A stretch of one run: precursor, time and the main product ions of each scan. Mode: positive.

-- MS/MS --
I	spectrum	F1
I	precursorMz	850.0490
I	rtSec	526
129.054  4%
164.962  5%
212.917  4%
225.930  6%
226.924  4%
227.924  7%
234.960  4%
245.937  8%
246.925  7%
247.934  7%
272.921  4%
283.263  5%
299.933  5%
319.931  7%
529.487  4%
543.964  7%
675.982  14%
693.982  8%
808.002  100%
809.008  11%
850.059  12%

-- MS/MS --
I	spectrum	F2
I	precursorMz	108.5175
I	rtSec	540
80.965  26%
88.005  22%
97.011  100%
98.007  43%
105.014  24%
106.015  96%

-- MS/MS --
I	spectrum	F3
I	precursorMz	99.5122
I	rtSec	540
76.937  4%
78.997  14%
88.005  33%
89.003  15%
90.004  7%
97.009  100%
98.008  15%

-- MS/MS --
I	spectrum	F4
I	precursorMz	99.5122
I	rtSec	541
79.001  33%
88.004  76%
89.004  12%
93.003  8%
97.009  100%
97.045  8%

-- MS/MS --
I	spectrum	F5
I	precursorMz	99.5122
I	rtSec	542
83.053  11%
83.997  7%
84.945  5%
88.004  67%
89.000  16%
97.010  100%
97.953  4%
98.005  29%

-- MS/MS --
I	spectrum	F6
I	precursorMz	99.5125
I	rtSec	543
80.940  5%
83.996  10%
88.004  27%
89.004  25%
97.009  100%
98.007  29%

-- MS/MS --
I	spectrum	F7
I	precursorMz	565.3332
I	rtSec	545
117.093  11%
131.070  6%
133.926  5%
137.058  5%
157.120  6%
170.035  5%
181.004  5%
184.112  5%
198.990  5%
264.268  42%
277.008  5%
281.283  6%
282.278  10%
299.306  18%
299.878  6%
306.914  6%
310.300  7%
311.311  8%
520.332  5%
549.536  6%
551.294  5%
565.339  100%

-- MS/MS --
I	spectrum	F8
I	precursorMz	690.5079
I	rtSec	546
81.031  25%
87.044  58%
99.080  39%
108.086  70%
115.076  41%
117.092  100%
137.106  43%
157.124  27%
166.128  30%
175.133  39%
186.125  24%
195.152  26%
215.153  16%
233.178  42%
291.218  9%
389.250  21%
429.276  14%
447.298  19%
505.336  21%
563.381  16%
621.421  16%
679.464  11%

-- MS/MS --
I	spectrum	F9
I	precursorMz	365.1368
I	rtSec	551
109.069  6%
109.097  6%
115.961  6%
123.042  4%
123.079  6%
125.095  5%
137.055  6%
137.131  6%
165.057  6%
189.157  5%
203.185  5%
207.103  6%
213.107  5%
237.113  10%
291.129  6%
311.197  5%
331.763  7%
333.223  6%
363.174  5%
363.248  6%
363.333  7%
365.139  100%

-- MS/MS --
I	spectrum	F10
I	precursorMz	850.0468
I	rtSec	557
212.920  5%
227.924  9%
228.910  6%
245.937  14%
246.919  4%
254.973  4%
283.261  8%
299.926  6%
317.933  5%
319.939  5%
337.103  4%
547.514  5%
675.979  15%
808.000  100%
809.010  21%
850.045  6%

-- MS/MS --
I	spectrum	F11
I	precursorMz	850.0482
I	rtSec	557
227.926  6%
675.975  7%
808.002  100%
809.001  14%
850.051  10%

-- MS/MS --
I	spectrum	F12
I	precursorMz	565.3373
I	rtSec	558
85.066  3%
102.063  2%
119.980  3%
123.027  3%
137.058  3%
140.079  3%
182.046  3%
213.049  3%
219.894  3%
235.932  3%
281.295  8%
282.279  14%
283.284  3%
310.315  9%
327.314  3%
327.339  5%
345.166  3%
449.217  3%
547.565  3%
549.251  3%
563.557  3%
565.336  100%

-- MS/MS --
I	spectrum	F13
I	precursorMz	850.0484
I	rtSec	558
675.984  11%
808.001  100%
809.002  12%
850.046  10%

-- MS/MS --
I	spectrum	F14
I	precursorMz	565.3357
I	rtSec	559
101.087  3%
115.082  4%
116.071  3%
123.041  3%
133.977  3%
137.056  3%
155.037  3%
198.055  3%
203.990  4%
207.127  3%
246.076  4%
276.798  3%
282.276  11%
283.284  4%
299.306  8%
309.328  9%
310.309  15%
327.338  5%
453.215  3%
459.220  3%
507.248  3%
565.335  100%

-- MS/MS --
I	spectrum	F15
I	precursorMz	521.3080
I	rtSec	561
111.038  3%
113.101  4%
149.045  6%
167.051  4%
171.015  5%
183.068  6%
192.872  5%
207.035  13%
223.059  10%
248.981  4%
277.085  4%
283.033  6%
297.274  4%
299.062  18%
300.065  5%
301.867  4%
328.722  5%
388.109  4%
449.127  4%
474.960  4%
478.426  4%
521.311  100%

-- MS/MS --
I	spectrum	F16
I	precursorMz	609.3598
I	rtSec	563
107.089  4%
121.065  3%
123.042  6%
146.941  3%
228.103  4%
236.297  4%
247.054  7%
254.872  4%
263.093  4%
342.134  5%
382.228  4%
393.711  4%
409.274  4%
417.956  4%
424.039  6%
449.279  4%
476.025  3%
562.037  4%
563.359  4%
566.869  3%
607.515  8%
609.365  100%

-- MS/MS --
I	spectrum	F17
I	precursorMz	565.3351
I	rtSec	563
83.086  2%
133.103  2%
171.059  3%
185.019  3%
214.079  4%
219.868  2%
222.143  3%
246.090  3%
264.270  2%
282.280  9%
296.978  3%
299.304  11%
308.292  2%
309.328  6%
310.311  10%
323.141  2%
327.344  5%
331.148  4%
476.704  2%
484.284  3%
495.727  3%
565.335  100%

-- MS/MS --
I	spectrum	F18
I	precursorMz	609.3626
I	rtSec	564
87.052  5%
87.079  4%
97.045  5%
108.086  6%
123.043  6%
126.032  6%
137.063  5%
140.044  5%
157.106  5%
169.002  5%
171.058  5%
203.088  5%
208.982  5%
213.980  5%
221.076  5%
286.261  5%
294.103  5%
304.021  5%
310.318  12%
356.089  5%
593.343  5%
609.362  100%

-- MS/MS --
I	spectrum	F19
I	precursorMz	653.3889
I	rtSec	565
79.052  4%
105.073  4%
109.068  4%
115.077  4%
121.000  6%
123.042  6%
168.064  4%
190.906  4%
190.976  4%
207.032  4%
214.088  4%
255.239  4%
278.297  5%
295.157  5%
323.004  5%
337.107  49%
338.114  11%
360.177  4%
404.192  4%
502.931  4%
651.558  5%
653.388  100%

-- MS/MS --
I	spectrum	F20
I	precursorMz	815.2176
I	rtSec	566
149.045  17%
167.057  36%
207.034  12%
225.050  15%
239.096  63%
240.102  16%
267.003  23%
268.978  22%
281.050  33%
283.033  15%
299.062  67%
301.056  12%
343.001  15%
355.072  100%
356.075  48%
357.064  16%
360.028  12%
384.953  17%
389.251  12%
402.966  12%
415.039  24%
429.097  23%

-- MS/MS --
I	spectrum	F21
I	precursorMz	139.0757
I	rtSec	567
85.029  14%
97.063  7%
116.971  12%
121.092  6%
128.968  5%
139.078  100%

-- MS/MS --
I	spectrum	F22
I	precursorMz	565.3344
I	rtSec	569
132.006  3%
175.131  3%
185.924  3%
212.098  3%
230.889  3%
281.269  5%
282.280  11%
283.279  5%
297.113  4%
303.144  3%
310.314  6%
310.846  3%
311.316  3%
315.157  3%
327.338  9%
329.350  3%
359.306  3%
397.179  4%
419.240  3%
465.971  3%
537.334  3%
565.335  100%

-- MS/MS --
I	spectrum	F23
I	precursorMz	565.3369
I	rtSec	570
85.097  4%
118.091  3%
133.086  3%
169.089  5%
183.102  4%
184.066  4%
218.851  4%
246.029  3%
257.135  3%
264.829  3%
265.259  6%
278.105  3%
282.275  16%
283.280  4%
299.304  9%
308.289  3%
310.310  13%
328.352  5%
334.733  4%
347.152  4%
420.342  5%
565.338  100%

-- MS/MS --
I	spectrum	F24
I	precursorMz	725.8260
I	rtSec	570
87.044  9%
137.104  6%
148.975  4%
157.109  3%
166.126  5%
175.134  4%
215.140  4%
282.183  4%
327.076  3%
389.244  3%
445.271  5%
447.291  3%
495.262  7%
496.326  4%
496.832  4%
545.362  5%
563.377  5%
612.420  4%
619.394  4%
621.422  7%
686.438  4%
725.830  100%

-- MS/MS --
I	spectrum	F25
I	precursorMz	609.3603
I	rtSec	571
87.045  5%
97.101  4%
108.084  6%
111.040  3%
115.077  3%
117.090  7%
165.171  3%
168.132  2%
170.119  2%
175.076  3%
175.138  4%
229.101  3%
271.113  6%
271.153  3%
277.187  2%
304.961  3%
359.364  3%
563.362  3%
591.581  3%
607.537  2%
607.587  6%
609.360  100%

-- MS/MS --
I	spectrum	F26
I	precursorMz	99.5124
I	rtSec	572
78.937  15%
79.000  15%
80.935  6%
88.004  32%
97.010  100%
97.998  10%

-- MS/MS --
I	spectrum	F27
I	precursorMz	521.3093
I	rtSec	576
121.018  4%
123.116  3%
132.102  5%
140.036  3%
149.045  3%
151.040  4%
190.901  3%
223.062  13%
223.120  4%
225.050  7%
249.182  3%
261.137  3%
269.002  4%
271.168  3%
292.981  3%
293.157  3%
296.859  3%
299.062  12%
299.876  4%
300.025  3%
301.871  3%
521.309  100%

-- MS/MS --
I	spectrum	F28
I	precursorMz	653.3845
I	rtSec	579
111.083  4%
125.032  3%
132.099  4%
137.063  4%
139.078  3%
155.033  7%
200.971  3%
207.033  4%
223.071  6%
265.276  4%
280.295  4%
337.108  23%
338.065  3%
342.871  4%
342.975  3%
389.120  3%
389.248  4%
419.173  3%
481.373  4%
581.297  4%
651.715  5%
653.390  100%

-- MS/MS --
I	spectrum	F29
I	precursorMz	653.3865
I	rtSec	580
131.068  3%
132.957  3%
139.072  4%
149.049  6%
181.086  3%
201.008  3%
225.037  4%
255.046  3%
264.268  5%
271.153  3%
288.153  4%
328.910  5%
337.109  24%
351.216  3%
465.289  3%
521.102  4%
523.680  4%
549.052  3%
597.425  3%
632.621  3%
635.395  3%
653.388  100%

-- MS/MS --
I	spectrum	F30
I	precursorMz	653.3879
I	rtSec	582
123.118  4%
170.062  2%
188.887  3%
189.993  3%
247.246  3%
265.273  5%
283.250  3%
285.125  3%
287.146  3%
301.166  3%
311.154  5%
337.104  13%
338.114  7%
349.213  3%
375.177  4%
411.357  3%
431.212  3%
467.034  3%
477.218  3%
482.954  3%
500.486  3%
653.388  100%

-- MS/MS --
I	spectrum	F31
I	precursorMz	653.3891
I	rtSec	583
87.041  3%
111.007  2%
123.076  3%
132.099  3%
135.080  2%
149.045  3%
157.129  2%
167.096  3%
199.022  2%
200.074  3%
223.137  3%
241.115  3%
251.005  2%
265.895  2%
280.903  3%
283.284  2%
337.107  11%
338.113  9%
395.227  2%
535.312  3%
649.460  3%
653.390  100%

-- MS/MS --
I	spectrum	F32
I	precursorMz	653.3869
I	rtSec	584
89.062  5%
95.013  4%
142.094  3%
169.044  4%
209.013  3%
213.005  3%
227.035  4%
227.089  7%
257.020  3%
265.268  5%
268.307  3%
271.145  7%
280.858  3%
285.000  3%
311.309  3%
337.113  11%
338.109  5%
431.768  3%
539.312  3%
650.445  3%
650.549  3%
653.391  100%

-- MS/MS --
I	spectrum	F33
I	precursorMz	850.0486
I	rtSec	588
117.091  6%
227.928  5%
245.939  7%
265.249  5%
543.959  5%
563.958  6%
655.973  4%
675.979  10%
808.003  100%
809.006  12%
810.006  5%
850.052  5%

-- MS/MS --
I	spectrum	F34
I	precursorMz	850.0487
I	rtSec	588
212.917  4%
227.926  7%
228.908  5%
246.920  4%
283.263  6%
563.962  4%
675.976  12%
807.999  100%
809.005  16%
810.007  4%
850.045  6%

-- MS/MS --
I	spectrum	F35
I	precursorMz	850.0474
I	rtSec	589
194.065  4%
195.149  4%
243.948  4%
245.934  11%
247.243  5%
265.253  7%
283.260  5%
563.974  5%
675.945  5%
675.981  10%
808.001  100%
809.003  12%
850.047  10%

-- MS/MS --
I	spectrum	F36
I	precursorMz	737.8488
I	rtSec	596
81.031  49%
99.081  29%
115.078  27%
117.090  79%
157.104  31%
175.133  61%
186.127  27%
215.144  36%
273.192  39%
380.756  23%
409.268  100%
409.765  33%
438.290  64%
447.293  72%
467.307  32%
467.812  31%
468.308  28%
496.333  89%
554.366  23%
554.874  29%
583.400  23%
679.456  57%

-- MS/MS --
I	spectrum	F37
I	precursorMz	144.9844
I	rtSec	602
103.957  12%
121.968  100%
123.966  13%
131.964  20%
144.985  22%

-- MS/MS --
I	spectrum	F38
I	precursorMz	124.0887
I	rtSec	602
79.055  1%
83.060  3%
105.955  2%
107.061  2%
124.089  100%

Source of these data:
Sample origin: Homo sapiens
Mass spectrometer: maXis
Sample: cesarean delivery: No; clinical group: rotavirus vaccine responder; treatment: antibiotic use: <1 week; extract: 90% ethanol; material: stool
Study: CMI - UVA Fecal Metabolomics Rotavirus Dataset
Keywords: CMI, GNPS, Fecal, Metabolomics
Accession: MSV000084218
